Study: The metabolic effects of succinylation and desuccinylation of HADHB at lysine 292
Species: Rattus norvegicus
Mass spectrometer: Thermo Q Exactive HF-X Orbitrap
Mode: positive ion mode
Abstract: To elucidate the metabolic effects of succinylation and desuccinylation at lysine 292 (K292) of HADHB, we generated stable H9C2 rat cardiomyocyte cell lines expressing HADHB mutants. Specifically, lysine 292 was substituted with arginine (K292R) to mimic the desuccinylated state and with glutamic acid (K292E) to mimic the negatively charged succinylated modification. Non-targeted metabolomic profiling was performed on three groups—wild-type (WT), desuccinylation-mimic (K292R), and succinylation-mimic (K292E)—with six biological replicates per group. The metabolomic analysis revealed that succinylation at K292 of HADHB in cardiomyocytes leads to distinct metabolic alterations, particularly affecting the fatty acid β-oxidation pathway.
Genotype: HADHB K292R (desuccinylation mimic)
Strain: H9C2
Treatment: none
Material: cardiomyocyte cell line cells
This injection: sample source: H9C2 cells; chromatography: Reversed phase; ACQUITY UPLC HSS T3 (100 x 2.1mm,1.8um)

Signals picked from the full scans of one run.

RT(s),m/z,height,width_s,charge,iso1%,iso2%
149,83.0610,1.1e8,10,-,-,-
155,300.2018,1.1e7,5,1,12,-
155,305.1563,4.1e7,6,2,30,-
155,180.1021,1.5e7,5,1,12,-
158,298.0966,2.6e8,6,1,13,4
158,136.0619,3.7e7,6,1,6,-
159,290.1509,5.6e7,5,2,33,-
159,246.1703,1.0e7,9,1,13,-
160,379.2166,1.7e7,6,3,55,-
161,114.0916,6.6e7,7,1,7,-
164,130.1592,4.7e7,7,1,9,-
164,325.6694,9.5e6,6,2,35,-
165,341.6067,1.6e7,8,-,-,-
165,341.4046,1.5e7,8,-,-,-
167,710.2198,5.1e7,11,-,-,-
167,621.8214,3.2e7,10,-,-,-
167,552.5082,1.5e7,9,-,-,-
168,621.3203,1.2e8,9,1,2,-
168,621.4472,1.2e8,9,-,-,-
168,709.9357,7.7e7,9,-,-,-
168,710.0777,7.4e7,9,-,-,-
168,621.0672,4.1e7,9,1,17,-
168,710.3619,3.2e7,10,-,-,-
168,709.6519,2.1e7,10,1,45,-
168,828.0840,1.9e7,8,1,8,-
168,710.5041,1.8e7,10,-,-,-
168,621.9463,1.7e7,10,-,-,-
168,344.2278,1.5e7,6,1,16,-
168,431.7102,1.4e7,6,2,47,-
168,828.4279,1.3e7,8,-,-,-
168,827.9197,1.2e7,9,3,122,-
169,621.1982,9.2e7,10,2,61,-
169,552.3971,1.6e7,10,-,-,-
169,552.2858,1.4e7,9,3,81,-
170,621.1909,9.7e7,10,2,58,-
170,621.5721,9.3e7,9,-,-,-
170,709.7937,5.7e7,9,-,-,-
170,828.2503,1.6e7,6,-,-,-
171,198.0973,4.8e8,6,1,5,-
171,195.0880,1.1e8,5,1,8,15
171,154.9905,1.7e7,206,-,-,-
172,312.1643,1.0e7,5,2,42,-
173,425.4821,1.2e7,5,2,57,-
173,431.6280,1.1e7,5,-,-,-
173,425.7348,1.1e7,5,2,26,-
173,431.0269,2.3e7,5,1,8,-
173,431.4260,1.9e7,5,-,-,-
173,538.7797,1.3e7,5,2,33,-
174,431.2256,2.8e7,5,-,-,-
177,420.9940,1.3e7,6,2,44,-
177,421.2444,1.1e7,7,-,-,-
178,618.0769,1.2e7,14,-,-,-
179,617.8226,1.1e7,12,2,55,-
179,618.2012,1.0e7,9,-,-,-
180,388.2536,1.8e7,6,1,19,-
181,355.6923,1.4e7,7,2,48,-
181,355.9445,1.2e7,6,-,-,-
181,617.9463,1.2e7,12,-,-,-
184,433.8289,1.2e7,5,-,-,-
184,434.2291,9.7e6,5,-,-,-
185,434.0301,1.4e7,6,-,-,-
185,154.1223,1.6e7,6,1,12,-
188,438.7186,1.2e7,5,2,41,-
189,83.0610,1.3e8,61,-,-,-
189,432.2788,1.6e7,7,1,21,-
192,338.4469,2.1e7,6,-,-,-
192,180.1020,9.6e6,5,1,11,-
193,338.1963,3.2e7,6,2,36,-
197,476.3082,1.3e7,6,1,21,-
197,528.7988,9.7e6,6,2,60,-
205,276.1271,5.0e7,5,1,14,3
205,390.5346,1.9e7,7,3,71,-
208,395.2246,1.0e7,5,2,35,-
210,472.6082,1.5e7,7,3,89,-
211,518.6281,1.6e7,6,3,85,-
212,353.1175,1.4e8,8,1,20,5
214,669.9673,1.1e7,6,-,-,-
216,669.7626,1.1e7,6,-,-,-
220,122.0605,2.5e7,6,1,8,-
227,204.1054,1.0e7,5,1,11,-
237,309.1261,8.1e7,6,1,17,4
240,355.0633,2.6e7,8,1,22,4
240,165.1025,1.6e7,5,1,8,19
243,218.2110,1.4e7,5,1,15,-
246,281.0056,4.8e8,7,1,13,8
247,243.0878,4.2e7,5,1,13,-
248,190.0708,1.6e7,5,1,9,8
250,83.0610,1.4e8,53,-,-,-
253,163.1332,4.8e7,14,1,10,2
253,185.1148,2.5e7,15,1,8,-
266,331.2061,5.0e7,4,1,20,4
273,152.0162,1.6e8,5,1,8,4
273,193.0435,1.3e7,5,1,12,-
281,304.1573,2.5e7,5,1,17,-
283,335.1066,1.1e7,5,1,21,-
283,160.0430,9.7e6,6,-,-,-
286,197.0807,3.0e7,4,1,10,-
288,472.1565,2.5e7,5,1,25,11
294,246.2429,1.9e7,7,1,13,-
295,216.1956,1.6e7,4,1,13,-
